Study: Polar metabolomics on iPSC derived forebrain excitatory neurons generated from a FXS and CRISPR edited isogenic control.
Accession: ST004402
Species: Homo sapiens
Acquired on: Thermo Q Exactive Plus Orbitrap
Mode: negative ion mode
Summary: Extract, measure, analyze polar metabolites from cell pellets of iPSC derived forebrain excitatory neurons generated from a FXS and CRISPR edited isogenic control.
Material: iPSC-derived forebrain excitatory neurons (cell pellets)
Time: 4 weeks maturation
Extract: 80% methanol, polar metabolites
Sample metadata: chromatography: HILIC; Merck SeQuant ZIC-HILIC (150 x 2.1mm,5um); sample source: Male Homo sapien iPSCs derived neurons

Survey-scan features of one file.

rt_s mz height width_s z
465 126.935 8.8e5 17 -
466 246.057 4.7e5 20 -
468 128.932 9.1e5 19 -
468 82.945 4.8e5 30 -
468 84.942 3.7e5 19 -
469 96.968 3.8e6 9 1
469 128.034 1.7e6 16 1
469 144.869 9.7e5 17 -
469 146.866 9.6e5 17 -
469 117.018 6.8e5 13 1
469 75.007 6.6e5 32 -
469 148.863 3.1e5 17 -
469 102.018 2.2e5 15 -
471 130.888 4.4e6 19 1
471 128.891 4.0e6 17 1
471 198.954 4.1e5 23 -
471 134.882 3.1e5 17 -
472 162.842 2.1e6 25 -
472 164.839 2.1e6 25 -
472 165.836 1.2e6 29 -
472 163.839 1.2e6 29 -
472 232.924 1.1e6 22 -
472 286.912 8.9e5 6 -
472 166.834 8.3e5 25 -
472 211.973 4.6e5 4 -
472 288.909 3.9e5 6 -
472 167.833 3.8e5 29 -
472 213.970 3.5e5 4 -
472 172.957 3.3e5 25 -
472 168.831 3.0e5 26 -
472 377.086 2.9e5 30 -
474 217.048 6.4e6 23 1
474 208.934 2.0e6 7 -
474 210.931 8.0e5 7 -
474 308.099 6.6e5 7 1
474 120.056 3.8e5 6 -
474 328.169 2.7e5 8 1
474 192.066 2.6e5 28 -
474 293.176 3.1e5 13 1
475 215.032 1.1e7 13 1
475 142.050 1.1e6 20 -
475 152.871 3.2e5 10 -
475 132.867 2.6e5 43 -
475 170.832 2.6e5 14 -
475 162.838 2.4e5 33 -
475 246.922 3.5e5 10 -
475 248.919 2.8e5 10 -
477 134.894 5.1e5 14 -
477 197.807 3.9e5 10 -
477 195.810 2.7e5 10 -
481 176.009 6.5e5 14 -
482 107.035 2.7e6 33 1
482 132.056 1.4e6 30 1
482 109.039 1.3e6 33 1
482 74.023 1.2e6 22 -
482 145.051 1.2e6 33 1
482 83.024 9.0e5 29 -
482 116.070 8.1e5 58 -
482 131.035 7.7e5 9 -
482 91.029 7.0e5 7 1
482 82.028 4.3e5 33 -
482 81.044 3.0e5 61 -
482 150.066 3.0e5 33 -
482 108.019 2.9e5 58 -
484 118.050 1.3e7 20 1
484 195.050 2.2e6 16 1
485 259.091 1.1e6 9 1
485 203.028 2.4e5 12 -
487 298.114 1.3e6 13 1
488 91.029 4.1e5 6 -
490 130.050 8.8e5 13 1
490 171.006 5.8e5 13 -
492 106.040 4.2e6 51 -
494 88.039 1.8e6 14 1
494 130.086 9.1e5 13 -
494 89.023 6.3e5 42 -
494 120.056 4.5e5 52 -
494 113.023 2.7e5 27 -
495 179.055 3.1e5 20 -
495 367.105 2.8e5 16 -
498 142.050 4.4e5 7 -
501 87.044 3.3e5 26 -
501 325.125 2.3e5 10 1
503 165.018 1.0e6 13 1
503 121.028 6.7e5 14 1
504 145.061 7.5e6 13 1
504 124.006 2.3e6 14 1
504 127.050 6.7e5 14 1
504 93.033 4.3e5 13 -
504 313.113 5.0e5 10 1
505 193.035 1.5e6 14 1
505 80.964 4.0e5 51 -
505 662.103 3.3e5 12 1
506 540.054 4.3e5 12 1
507 167.043 4.1e5 17 1
507 121.040 2.7e5 22 -
510 487.179 6.1e5 10 1
510 466.124 3.6e5 10 1
513 130.086 1.0e6 23 -
513 131.045 5.9e5 15 -
